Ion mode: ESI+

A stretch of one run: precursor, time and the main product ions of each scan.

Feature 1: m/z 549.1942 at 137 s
549.193;100|387.142;18|447.940;11|298.095;10|500.125;10|323.136;10|487.088;8|509.141;8|546.228;8|145.048;7|165.062;7|210.090;7|308.118;7|499.154;7|501.115;7|209.099;7|210.151;7|333.087;7

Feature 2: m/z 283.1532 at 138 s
283.151;100|251.087;16|265.143;15|247.128;6|242.079;6|173.038;5|224.135;4|281.131;4|223.136;4|167.071;4|227.072;4|99.046;4|145.052;4|181.087;4|260.078;4|273.066;4|217.118;4|85.019;3

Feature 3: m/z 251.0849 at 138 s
251.083;100|227.074;44|235.100;33|236.047;23|179.068;22|193.059;22|123.081;21|236.077;21|99.044;20|98.974;20|158.975;20|171.067;20|151.108;19|201.025;19|218.071;19|169.118;18|179.035;18|199.104;18

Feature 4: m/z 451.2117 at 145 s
451.214;100|393.209;12|347.146;6|421.186;4|207.097;3|167.071;3|405.150;3|181.047;2|263.074;2|151.039;2|161.053;2|255.090;2|265.138;2|271.102;2|309.109;2|279.120;2|246.091;2|249.157;2

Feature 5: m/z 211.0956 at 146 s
211.094;100|193.119;13|167.071;12|149.058;10|155.065;10|201.938;10|203.950;9|105.031;8|187.008;8|175.116;8|121.064;7|137.056;7|140.114;7|109.101;7|164.156;6|176.044;6|188.070;6|95.048;6

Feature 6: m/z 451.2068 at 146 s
451.213;100|393.211;12|421.188;9|329.131;9|347.155;8|449.241;7|449.165;5|167.074;5|229.097;5|391.193;5|181.085;4|161.052;4|221.047;4|287.008;4|197.088;4|358.977;4|259.115;4|158.100;4

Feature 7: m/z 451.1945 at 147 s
267.154;100|347.151;76|393.209;53|167.075;47|421.188;47|449.234;45|181.088;27|347.094;26|348.148;25|350.828;23|155.077;22|239.094;22|301.080;22|137.059;21|391.201;21|434.191;21|435.185;20|287.082;19

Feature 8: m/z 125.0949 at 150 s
125.095;100|97.101;19|107.086;14|79.053;13|105.071;11|115.941;8|107.057;7|83.067;6|84.954;6

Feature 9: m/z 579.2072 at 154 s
167.070;100|417.155;92|579.210;72|418.158;37|387.143;36|181.050;28|576.213;18|168.073;18|173.059;17|233.085;12|235.097;12|577.165;10|205.085;8|388.146;7|531.118;7|311.151;7|323.147;7|249.113;7

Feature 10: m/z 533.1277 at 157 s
533.127;100|307.143;13|517.282;12|531.157;12|294.088;10|133.085;9|345.160;9|353.094;8|181.045;7|191.094;7|321.121;7|209.100;7|178.105;6|290.157;6|432.111;6|130.997;6|400.720;6|209.145;6

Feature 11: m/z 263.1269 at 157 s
263.127;100|99.042;43|233.116;42|199.112;34|95.095;31|143.083;31|245.114;29|135.078;28|247.130;27|175.082;26|213.038;26|109.065;26|177.096;26|227.118;23|234.101;23|121.061;22|241.066;22|86.095;21

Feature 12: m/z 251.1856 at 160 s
117.088;100|235.096;70|210.031;41|175.122;39|234.111;38|249.107;37|241.145;34|205.038;32|111.075;31|169.007;30|100.083;29|87.046;28|229.102;28|237.049;28|142.904;27|221.092;27|179.049;25|145.099;24

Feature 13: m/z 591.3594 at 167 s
591.363;100|133.085;62|89.059;39|177.111;34|221.136;18|309.189;16|197.076;14|265.162;13|134.087;9|353.211;9|267.154;8|178.112;7|569.054;6|327.192;6|175.091;5|349.169;5|348.119;5|397.031;4

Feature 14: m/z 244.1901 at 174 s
198.184;100|244.192;57|172.076;10|180.174;9|199.185;7|203.955;6|186.058;6|97.062;6|132.100;5|227.099;5|226.156;5|167.097;5|105.031;5|107.087;5|206.982;5|93.073;4|128.099;4|130.130;4

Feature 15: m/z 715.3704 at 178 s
715.370;100|211.169;10|353.190;7|396.200;7|657.358;6|323.112;6|655.357;6|271.134;5|713.394;5|177.054;5|380.177;5|151.039;5|343.147;5|699.582;5|95.058;5|521.175;5|205.085;4|295.149;4

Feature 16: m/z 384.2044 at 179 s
384.205;100|188.103;9|144.076;8|381.692;6|382.199;5|225.120;4|316.669;3|256.060;3|177.114;3|125.094;3|285.989;3|267.115;3|373.209;3|137.096;3|163.109;3|155.070;3|266.107;3|121.062;3

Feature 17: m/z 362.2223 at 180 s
89.059;100|133.085;96|155.098;69|177.112;59|146.094;26|124.081;24|80.054;19|102.067;18|111.072;14|243.152;14|362.225;13|167.069;11|125.095;9|325.204;9|199.126;9|195.118;8|91.038;8|137.061;8

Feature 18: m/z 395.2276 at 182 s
89.060;100|133.085;82|144.075;49|166.090;48|177.112;40|221.136;22|393.219;19|188.100;19|124.081;14|197.044;13|393.193;11|87.042;10|232.122;9|210.122;9|243.152;8|265.155;8|117.052;8|254.142;7

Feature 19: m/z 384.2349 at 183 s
133.085;100|177.111;42|89.059;34|155.100;31|124.079;20|221.137;17|102.068;17|146.095;12|111.072;12|80.056;10|199.125;9|131.067;6|265.142;6|178.116;5|90.068;5|307.098;5|140.061;4|99.041;4

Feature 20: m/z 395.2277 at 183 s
89.059;100|144.075;86|133.085;73|262.153;62|166.089;58|177.113;25|188.099;23|384.241;23|393.179;21|210.109;18|199.123;17|263.149;15|164.085;14|393.255;13|151.038;13|361.152;13|241.065;13|375.025;13

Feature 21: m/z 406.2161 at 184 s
406.219;100|403.708;7|188.095;7|133.085;5|403.211;4|254.139;4|301.112;3|89.059;3|180.090;3|358.141;3|392.130;3|243.101;3|203.139;3|210.116;3|304.092;3|369.153;3|345.164;3|157.084;3

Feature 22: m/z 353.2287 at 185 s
353.227;100|351.177;28|351.213;22|335.216;7|167.106;6|177.110;5|334.205;5|295.101;4|231.099;4|293.172;4|164.030;4|267.159;4|337.200;4|233.016;4|282.092;3|323.024;3|345.171;3|333.135;3

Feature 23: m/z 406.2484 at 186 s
89.059;100|133.085;98|155.098;54|177.110;45|102.067;28|221.136;19|199.124;19|124.080;15|406.247;11|80.055;11|111.072;11|131.071;9|168.106;9|167.067;9|164.104;8|175.094;7|181.049;6|178.111;6

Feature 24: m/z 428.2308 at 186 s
428.230;100|89.060;7|426.253;5|426.224;5|144.075;5|210.123;4|425.739;4|232.126;3|133.085;3|233.066;3|232.057;3|239.092;3|146.093;3|425.218;3|383.171;3|185.087;3|418.234;3|166.088;3

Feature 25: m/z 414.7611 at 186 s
133.085;100|177.110;89|89.059;61|167.069;61|221.138;38|155.100;33|144.078;30|232.130;28|166.088;26|188.105;22|199.123;21|233.076;21|256.165;20|181.056;20|162.065;17|243.151;17|173.058;16|134.088;16

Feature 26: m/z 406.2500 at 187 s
133.084;100|89.059;71|177.113;56|155.096;38|181.086;25|146.093;24|199.122;22|167.074;19|124.079;18|181.044;18|209.077;17|266.171;14|179.072;14|195.123;14|251.137;14|182.055;13|329.098;13|360.049;13

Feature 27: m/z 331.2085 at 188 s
331.208;100|329.193;13|181.049;1|279.143;1|297.205;1|220.082;1|257.126;1|295.155;1|149.059;1|295.081;1|277.178;1|153.091;1|187.161;1|219.168;1|250.097;1|279.194;1|219.125;1|292.102;1

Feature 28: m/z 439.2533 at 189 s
133.085;100|89.059;96|166.090;92|144.076;53|177.110;43|188.102;41|437.254;34|221.135;33|232.128;24|265.167;22|210.116;21|309.197;20|155.098;19|102.069;15|199.127;15|421.225;15|134.091;13|167.088;12

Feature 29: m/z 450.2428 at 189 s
450.244;100|447.740;12|133.084;8|447.237;6|166.090;6|439.254;6|89.057;5|177.108;5|188.101;4|439.749;4|448.255;3|144.078;3|221.136;2|163.111;2|448.737;2|395.224;2|217.071;2|95.088;2

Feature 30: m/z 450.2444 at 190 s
450.243;100|89.060;9|447.231;8|133.086;8|188.104;7|433.214;5|151.036;5|233.068;5|448.231;5|177.110;5|181.052;5|233.133;4|277.103;4|439.244;4|447.742;4|413.164;4|448.178;4|269.051;4

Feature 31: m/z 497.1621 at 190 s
151.038;100|185.079;37|169.048;22|313.087;14|495.253;12|154.062;9|295.075;8|127.036;8|495.291;8|137.060;7|184.074;6|152.038;6|93.067;6|148.066;6|170.056;6|181.058;6|153.052;6|237.141;6

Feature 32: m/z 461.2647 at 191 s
89.059;100|133.085;97|177.111;65|188.101;30|144.075;29|166.089;28|221.141;19|155.093;15|102.066;15|309.199;13|210.119;13|265.158;13|199.125;12|232.132;12|243.149;12|459.271;9|146.093;9|439.246;7

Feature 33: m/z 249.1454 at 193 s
249.147;100|152.058;20|125.028;15|205.082;14|213.096;12|224.130;10|133.062;10|168.073;10|97.068;10|149.094;9|233.141;9|202.000;9|125.060;8|190.072;8|84.960;8|237.003;8|209.079;8|215.060;8

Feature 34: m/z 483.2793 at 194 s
89.060;100|133.085;91|177.111;47|166.089;27|481.230;24|144.074;22|480.246;20|481.282;20|188.101;16|210.116;14|155.098;13|221.128;11|232.130;11|243.151;11|265.164;10|445.127;10|80.053;9|178.083;8

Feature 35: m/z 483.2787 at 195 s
89.058;100|133.084;83|177.112;49|166.091;42|221.137;40|188.103;34|481.235;31|137.056;28|144.076;28|210.114;23|265.164;22|481.271;21|134.088;17|155.102;13|480.226;12|139.074;12|301.128;11|283.163;11

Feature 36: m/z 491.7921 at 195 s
89.059;100|483.280;55|133.084;47|232.129;37|166.095;33|210.114;31|221.131;31|188.104;31|144.075;24|483.783;23|435.221;22|254.139;20|177.105;20|484.288;19|481.301;17|331.150;17|151.057;16|263.130;16

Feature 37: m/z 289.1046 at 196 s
289.101;100|255.161;12|151.071;9|143.082;8|226.141;8|169.082;8|97.068;8|165.970;8|193.160;8|165.105;8|240.102;8|128.069;7|231.050;7|138.061;7|240.049;7|83.095;7|251.164;7|125.060;6

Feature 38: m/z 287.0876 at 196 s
287.089;100|149.093;8|184.084;8|285.174;8|175.058;7|225.075;6|194.936;6|271.174;6|226.775;6|143.091;6|191.103;5|192.159;5|197.043;5|123.087;5|165.079;5|197.133;5|205.082;5|249.193;5

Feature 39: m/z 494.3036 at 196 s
89.059;100|133.085;89|177.111;59|221.138;41|155.100;31|199.123;31|102.065;16|491.262;12|131.067;9|166.095;8|433.180;8|243.152;7|164.102;6|327.201;6|87.041;6|188.100;6|80.053;5|441.261;5

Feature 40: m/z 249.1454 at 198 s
249.143;100|247.109;8|144.961;6|193.047;6|219.057;6|210.960;6|158.933;5|223.008;5|139.040;5|223.060;5|233.189;5|139.076;4|231.151;4|116.074;4|143.064;4|225.061;4|178.061;4|205.013;4

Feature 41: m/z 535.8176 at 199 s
210.117;100|133.085;93|527.808;93|527.301;80|177.110;65|524.821;54|89.058;44|199.127;37|533.260;32|232.129;31|320.177;31|251.086;30|144.082;28|534.305;26|195.061;23|516.315;23|166.092;22|134.089;20

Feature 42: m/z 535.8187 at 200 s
188.101;100|133.085;80|177.111;46|166.091;43|527.794;41|144.084;37|254.141;36|527.304;34|89.061;31|305.159;31|191.107;29|534.302;28|232.130;27|298.169;26|167.069;25|287.146;25|534.256;24|239.132;24

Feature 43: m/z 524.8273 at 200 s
181.048;100|523.267;54|89.060;51|343.105;37|221.131;35|210.109;26|133.084;24|199.057;22|144.074;21|199.121;19|161.057;18|265.159;18|177.117;16|166.088;16|280.151;16|325.090;16|188.101;15|137.063;14

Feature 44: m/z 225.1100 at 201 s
225.110;100|145.049;20|133.101;18|99.003;17|161.094;16|179.106;15|127.073;13|189.092;13|165.052;11|111.076;11|209.160;11|107.081;10|94.983;10|184.030;10|190.062;10|206.093;10|85.070;9|127.047;9

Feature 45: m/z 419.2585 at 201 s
419.261;100|417.230;7|125.094;5|217.080;5|149.092;4|141.085;4|361.199;4|399.054;4|221.092;4|372.101;4|291.120;3|137.057;3|236.018;3|213.073;3|255.206;3|257.159;3|317.074;3|136.113;3

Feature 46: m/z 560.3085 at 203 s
560.309;100|133.086;11|557.826;10|558.305;8|89.056;8|188.105;7|181.048;7|117.090;7|281.138;5|549.330;5|550.339;5|549.825;5|178.111;5|87.042;5|177.107;4|557.295;4|295.357;4|166.095;4

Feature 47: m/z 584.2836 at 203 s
582.324;100|184.071;28|584.287;22|581.351;13|581.295;4|581.260;3|558.013;3|209.136;2|177.110;2|552.254;2|181.051;2|507.209;2|267.087;2|375.132;2|569.680;2|151.037;2|482.145;2|209.079;2

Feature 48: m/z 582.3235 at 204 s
582.323;100|184.073;25|579.840;15|571.335;11|177.115;9|133.085;8|580.323;7|254.143;7|166.088;6|579.311;6|571.297;5|571.838;5|209.081;4|579.355;4|232.126;4|251.104;4|176.062;3|89.059;3

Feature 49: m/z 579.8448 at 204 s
89.058;100|177.110;91|340.131;80|184.072;79|571.332;78|209.078;74|577.258;62|121.064;44|137.067;38|339.122;37|352.130;37|207.043;36|195.094;36|133.085;35|191.070;35|307.102;35|341.137;34|569.369;34

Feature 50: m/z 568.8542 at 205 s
184.073;100|567.304;35|133.085;17|177.110;17|243.152;13|89.058;13|221.143;10|166.088;9|188.099;8|210.120;8|185.073;7|232.129;7|144.076;7|566.310;6|567.352;6|235.129;6|276.162;5|199.124;5

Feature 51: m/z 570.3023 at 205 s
184.073;100|570.304;50|133.085;17|567.306;17|89.060;14|177.112;13|568.314;10|567.801;8|232.130;7|567.235;6|188.094;5|568.254;5|361.161;5|254.152;4|111.075;4|351.122;4|186.077;4|137.060;4

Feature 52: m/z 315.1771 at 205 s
315.176;100|149.054;16|150.062;6|228.073;5|163.076;5|235.007;5|148.998;4|173.074;4|190.127;4|250.123;4|223.205;4|280.185;4|208.076;4|211.093;4|229.055;4|313.230;4|109.103;4|227.026;4

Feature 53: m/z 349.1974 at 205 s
349.197;100|347.182;5|183.103;5|163.112;4|277.073;4|125.058;3|149.117;3|209.134;3|276.206;3|240.103;3|260.022;3|333.212;3|253.177;3|177.053;3|244.209;3|95.047;3|347.140;3|175.022;3

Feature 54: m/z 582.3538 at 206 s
133.085;100|177.111;86|221.137;53|89.059;51|199.127;33|184.071;30|155.098;23|243.154;19|80.055;18|124.080;17|579.344;16|579.850;11|287.178;10|209.077;10|580.347;9|254.141;8|571.338;8|175.100;8

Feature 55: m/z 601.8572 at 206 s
601.857;100|89.061;50|188.103;50|593.842;47|593.355;43|133.087;31|177.111;24|210.112;19|221.136;19|210.090;18|254.138;18|87.043;18|598.372;18|213.055;17|161.095;16|357.133;16|549.326;16|594.344;16

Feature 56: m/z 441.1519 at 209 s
441.148;100|439.227;17|439.203;15|388.259;10|167.069;9|177.085;9|257.051;9|151.077;9|125.092;8|210.093;7|290.219;7|303.082;7|123.080;6|209.136;6|287.156;6|155.073;6|280.126;6|328.131;6

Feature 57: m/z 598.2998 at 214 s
184.072;100|598.298;76|595.347;10|185.075;7|595.287;5|86.094;4|319.112;4|124.998;3|203.106;3|167.068;3|596.321;3|299.119;2|323.178;2|536.279;2|383.146;2|423.210;2|576.072;2|596.357;2

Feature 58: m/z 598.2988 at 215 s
184.072;100|598.302;60|185.076;7|595.350;6|596.340;6|596.261;3|151.040;3|231.064;3|86.096;3|125.099;3|286.137;2|595.292;2|552.046;2|125.002;2|149.108;2|184.019;2|549.208;2|299.109;2

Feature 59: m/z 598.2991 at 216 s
184.071;100|598.296;65|595.361;18|185.073;11|595.320;8|125.002;7|299.108;4|369.107;4|595.273;3|323.180;3|591.226;3|596.381;3|238.871;3|243.149;3|370.909;2|401.123;2|537.973;2|145.895;2

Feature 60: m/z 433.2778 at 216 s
433.276;100|287.153;5|417.266;5|205.081;4|431.244;4|431.201;3|127.076;3|431.128;3|427.500;3|257.081;2|430.511;2|189.114;2|375.086;2|149.064;2|242.063;2|243.141;2|289.170;2|369.167;2
